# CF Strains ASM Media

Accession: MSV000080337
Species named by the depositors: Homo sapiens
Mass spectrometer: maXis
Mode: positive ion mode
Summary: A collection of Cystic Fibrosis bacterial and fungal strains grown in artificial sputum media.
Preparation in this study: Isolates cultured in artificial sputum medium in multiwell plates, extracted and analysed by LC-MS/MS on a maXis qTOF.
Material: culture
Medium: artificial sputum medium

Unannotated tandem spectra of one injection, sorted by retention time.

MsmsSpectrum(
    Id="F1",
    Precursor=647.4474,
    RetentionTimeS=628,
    moz=[87.042,145.089,262.256,264.271,265.277,433.298,448.419,535.326,536.328,537.321,539.389,587.531,645.491,647.448],
    int=[0.104,0.116,0.128,0.350,0.159,0.093,0.098,0.251,0.164,0.125,0.111,0.125,0.120,1.000]
)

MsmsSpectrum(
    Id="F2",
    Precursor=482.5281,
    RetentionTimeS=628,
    moz=[133.086,140.960,146.813,183.114,197.059,228.232,254.285,255.226,256.262,258.271,326.300,480.514,480.543,482.528],
    int=[0.129,0.149,0.129,0.137,0.183,0.280,0.185,0.129,0.139,0.137,0.139,1.000,0.641,0.834]
)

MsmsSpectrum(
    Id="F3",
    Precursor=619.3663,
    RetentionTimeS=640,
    moz=[194.093,264.269,265.270,330.018,381.313,475.998,477.983,540.001,559.387,573.362,616.615,617.454,617.588,619.363],
    int=[0.371,0.812,0.339,0.312,0.333,0.323,0.511,0.344,0.301,0.393,0.484,0.403,0.323,1.000]
)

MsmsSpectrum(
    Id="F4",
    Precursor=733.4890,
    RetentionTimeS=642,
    moz=[157.124,177.118,184.074,185.102,201.115,233.176,235.154,264.185,331.253,396.970,593.333,672.617,731.608,733.484],
    int=[0.348,0.156,1.000,0.156,0.152,0.235,0.152,0.156,0.163,0.156,0.152,0.232,0.173,0.282]
)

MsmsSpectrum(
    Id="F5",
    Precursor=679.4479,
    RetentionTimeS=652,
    moz=[391.260,400.221,447.356,494.243,549.315,550.319,551.328,605.372,606.380,608.399,661.436,662.447,663.447,677.411],
    int=[0.208,0.197,0.173,0.168,0.261,0.229,0.179,0.373,0.491,0.168,0.411,0.363,0.179,1.000]
)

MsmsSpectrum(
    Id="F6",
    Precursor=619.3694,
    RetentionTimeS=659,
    moz=[131.963,137.097,150.141,213.115,265.273,293.138,393.954,456.989,475.995,477.988,540.007,557.989,575.276,619.366],
    int=[0.174,0.207,0.234,0.174,0.189,0.210,0.162,0.177,0.210,0.324,0.210,0.165,0.168,1.000]
)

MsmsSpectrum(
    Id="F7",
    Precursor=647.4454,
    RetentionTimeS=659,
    moz=[69.947,211.062,229.075,237.066,264.267,265.269,279.231,319.113,423.213,476.307,536.321,587.432,588.549,647.442],
    int=[0.103,0.125,0.128,0.112,0.122,0.112,0.101,0.098,0.100,0.131,0.106,0.125,0.103,1.000]
)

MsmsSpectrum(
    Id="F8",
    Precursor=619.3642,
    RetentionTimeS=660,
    moz=[88.048,264.282,348.027,351.130,460.310,477.999,491.290,541.993,612.072,615.579,616.573,617.422,617.518,619.365],
    int=[0.155,0.132,0.137,0.152,0.135,0.150,0.142,0.135,0.140,0.222,0.125,0.150,0.122,1.000]
)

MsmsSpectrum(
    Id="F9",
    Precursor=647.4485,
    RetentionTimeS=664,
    moz=[137.132,213.075,252.270,264.267,265.273,479.367,535.323,535.432,536.327,537.343,577.021,591.376,645.504,647.451],
    int=[0.042,0.048,0.039,0.191,0.057,0.035,0.325,0.035,0.100,0.065,0.035,0.076,0.053,1.000]
)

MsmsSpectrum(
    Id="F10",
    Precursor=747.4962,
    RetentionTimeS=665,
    moz=[109.102,117.094,131.074,184.072,251.093,268.278,269.098,272.174,309.307,603.532,605.549,709.369,745.539,747.499],
    int=[0.172,0.159,0.148,0.249,0.266,0.186,0.166,0.168,0.153,0.164,0.397,0.260,0.192,1.000]
)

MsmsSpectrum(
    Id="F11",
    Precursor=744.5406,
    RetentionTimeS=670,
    moz=[184.073,217.121,223.100,242.177,251.092,269.101,270.106,319.209,581.357,635.366,687.481,688.478,742.523,744.534],
    int=[0.538,0.246,0.395,0.238,1.000,0.797,0.249,0.235,0.267,0.456,0.573,0.253,0.498,0.865]
)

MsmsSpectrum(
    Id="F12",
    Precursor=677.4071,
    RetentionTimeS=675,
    moz=[135.077,188.130,268.155,286.297,337.984,463.380,468.413,474.183,496.348,503.338,505.343,615.026,617.098,677.408],
    int=[0.098,0.117,0.130,0.108,0.093,0.113,0.085,0.104,0.087,0.085,0.098,0.098,0.124,1.000]
)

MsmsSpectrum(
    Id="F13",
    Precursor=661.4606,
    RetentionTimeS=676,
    moz=[102.070,225.072,226.078,226.949,280.150,304.186,377.189,398.042,437.209,549.344,550.335,550.369,658.547,661.460],
    int=[0.110,0.264,0.093,0.085,0.093,0.081,0.084,0.084,0.086,0.119,0.159,0.086,0.102,1.000]
)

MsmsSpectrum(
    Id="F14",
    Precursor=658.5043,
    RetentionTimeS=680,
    moz=[151.077,179.073,197.078,207.066,225.077,243.085,355.207,437.212,489.319,544.365,549.338,601.445,656.487,658.505],
    int=[0.087,0.133,0.154,0.189,1.000,0.168,0.130,0.082,0.152,0.083,0.289,0.482,0.155,0.377]
)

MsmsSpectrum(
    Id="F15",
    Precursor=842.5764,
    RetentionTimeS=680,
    moz=[87.045,89.047,99.081,203.133,220.128,261.165,305.982,316.011,355.087,365.223,533.324,782.573,840.667,842.574],
    int=[0.175,0.150,0.160,0.183,0.150,0.145,0.140,0.173,0.150,0.135,0.132,0.140,0.152,1.000]
)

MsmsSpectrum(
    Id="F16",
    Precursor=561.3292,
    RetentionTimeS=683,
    moz=[115.963,158.961,252.974,282.281,286.130,292.211,339.174,386.979,447.260,480.330,501.375,559.389,559.516,561.333],
    int=[0.125,0.137,0.150,0.249,0.135,0.165,0.135,0.127,0.150,0.137,0.125,0.317,1.000,0.746]
)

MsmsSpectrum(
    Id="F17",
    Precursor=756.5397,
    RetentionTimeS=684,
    moz=[174.960,184.074,185.085,219.138,225.076,300.681,320.147,357.274,584.387,644.413,696.529,697.472,754.632,756.539],
    int=[0.101,1.000,0.160,0.084,0.094,0.077,0.367,0.078,0.098,0.120,0.144,0.078,0.104,0.889]
)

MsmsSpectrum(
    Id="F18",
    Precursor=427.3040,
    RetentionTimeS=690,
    moz=[176.037,177.163,184.897,203.107,271.087,276.984,280.295,302.251,303.181,337.747,338.339,369.360,425.170,427.301],
    int=[0.085,0.143,0.096,0.078,0.161,0.085,0.094,0.089,0.080,0.094,0.100,0.096,0.087,1.000]
)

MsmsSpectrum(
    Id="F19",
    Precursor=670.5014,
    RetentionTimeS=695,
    moz=[84.922,177.115,192.135,219.137,283.265,311.294,316.158,558.377,560.376,629.376,667.441,667.554,667.641,670.501],
    int=[0.063,0.097,0.074,0.063,0.075,0.082,0.074,0.227,0.074,0.124,0.061,0.065,0.061,1.000]
)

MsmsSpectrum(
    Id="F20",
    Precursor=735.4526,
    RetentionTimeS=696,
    moz=[64.930,146.048,184.074,184.889,227.103,320.151,333.221,385.263,389.041,527.307,591.523,691.456,733.508,735.445],
    int=[0.102,0.133,1.000,0.115,0.137,0.102,0.102,0.111,0.098,0.137,0.209,0.105,0.102,0.621]
)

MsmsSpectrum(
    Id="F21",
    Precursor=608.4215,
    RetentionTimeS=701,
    moz=[87.048,90.973,160.911,213.011,328.344,380.371,398.850,475.284,532.374,562.340,591.500,605.378,605.540,608.420],
    int=[0.039,0.037,0.029,0.033,0.030,0.036,0.029,0.035,0.030,0.033,0.030,0.041,0.053,1.000]
)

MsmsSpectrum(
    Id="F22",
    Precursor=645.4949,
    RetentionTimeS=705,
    moz=[177.088,256.957,265.273,280.258,282.268,441.293,467.369,474.328,493.394,530.382,586.449,608.418,609.110,643.411],
    int=[0.096,0.070,0.078,0.070,0.082,0.072,0.078,0.073,0.091,0.075,0.087,1.000,0.070,0.118]
)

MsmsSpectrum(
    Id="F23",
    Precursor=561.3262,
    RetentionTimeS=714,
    moz=[114.094,142.024,211.109,242.292,282.284,334.962,378.226,386.986,433.317,493.404,515.316,559.379,559.519,561.327],
    int=[0.125,0.108,0.138,0.129,0.131,0.123,0.142,0.125,0.112,0.116,0.118,1.000,0.191,0.578]
)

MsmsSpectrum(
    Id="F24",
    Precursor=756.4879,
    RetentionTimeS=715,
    moz=[144.155,175.147,184.074,200.124,203.139,216.936,256.827,312.339,389.030,497.297,503.108,617.554,619.529,688.826],
    int=[0.116,0.105,1.000,0.120,0.099,0.134,0.130,0.101,0.109,0.114,0.174,0.120,0.103,0.134]
)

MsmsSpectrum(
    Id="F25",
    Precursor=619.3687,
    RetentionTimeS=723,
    moz=[82.945,120.084,291.223,331.946,381.248,411.978,427.371,475.983,574.351,574.491,616.581,617.288,617.582,619.365],
    int=[0.222,0.169,0.189,0.189,0.195,0.195,0.172,0.321,0.182,0.169,0.238,0.205,0.179,1.000]
)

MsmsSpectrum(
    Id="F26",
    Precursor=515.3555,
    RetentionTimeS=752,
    moz=[137.056,172.976,208.888,247.209,262.851,265.076,283.259,318.794,427.802,428.267,512.385,512.610,513.509,515.359],
    int=[0.115,0.097,0.099,0.130,0.109,0.113,0.158,0.144,0.099,0.126,0.105,0.101,0.113,1.000]
)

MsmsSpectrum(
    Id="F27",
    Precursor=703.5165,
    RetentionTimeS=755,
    moz=[159.028,178.119,211.085,307.158,415.730,434.289,443.308,479.263,515.439,560.493,587.528,634.518,661.032,703.514],
    int=[0.152,0.137,0.161,0.173,0.135,0.123,0.130,0.132,0.130,0.141,0.152,0.141,0.135,1.000]
)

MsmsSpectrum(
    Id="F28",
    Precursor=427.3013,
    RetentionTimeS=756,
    moz=[85.104,139.135,147.194,157.024,167.102,184.892,206.199,283.151,291.124,311.301,424.451,425.450,425.494,427.302],
    int=[0.163,0.115,0.132,0.108,0.129,0.136,0.129,0.103,0.105,0.167,0.122,0.127,0.112,1.000]
)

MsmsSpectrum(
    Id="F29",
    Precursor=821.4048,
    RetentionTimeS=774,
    moz=[117.087,155.117,156.138,184.070,233.173,279.087,410.238,663.448,682.595,685.433,686.435,687.441,783.479,807.570],
    int=[0.111,0.119,0.181,0.107,0.083,0.105,0.117,0.097,0.081,1.000,0.581,0.087,0.107,0.081]
)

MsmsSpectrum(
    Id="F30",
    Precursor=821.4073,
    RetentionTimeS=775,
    moz=[87.049,101.116,133.095,155.114,156.135,158.064,158.101,177.111,506.423,640.588,685.430,686.179,686.434,687.442],
    int=[0.105,0.097,0.122,0.091,0.091,0.105,0.097,0.100,0.105,0.092,1.000,0.091,0.412,0.110]
)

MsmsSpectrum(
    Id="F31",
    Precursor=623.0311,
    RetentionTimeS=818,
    moz=[353.958,393.971,413.978,416.958,455.992,459.801,475.992,477.987,494.011,540.008,541.022,547.676,558.017,623.031],
    int=[0.333,0.470,0.399,0.292,0.277,0.241,0.307,0.580,0.277,0.890,0.324,0.238,0.545,1.000]
)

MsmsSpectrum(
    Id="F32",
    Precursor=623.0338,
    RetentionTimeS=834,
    moz=[123.077,131.956,329.952,393.973,413.979,414.975,432.311,451.743,475.982,477.988,540.007,541.008,558.018,623.032],
    int=[0.165,0.246,0.178,0.400,0.189,0.170,0.163,0.167,0.237,0.300,0.830,0.185,0.428,1.000]
)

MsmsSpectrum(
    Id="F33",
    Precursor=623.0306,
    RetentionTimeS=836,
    moz=[212.920,269.929,288.940,331.947,353.962,455.983,475.987,477.986,480.498,540.006,541.019,558.012,559.017,623.030],
    int=[0.166,0.245,0.164,0.158,0.192,0.405,0.160,0.303,0.151,1.000,0.196,0.371,0.269,0.965]
)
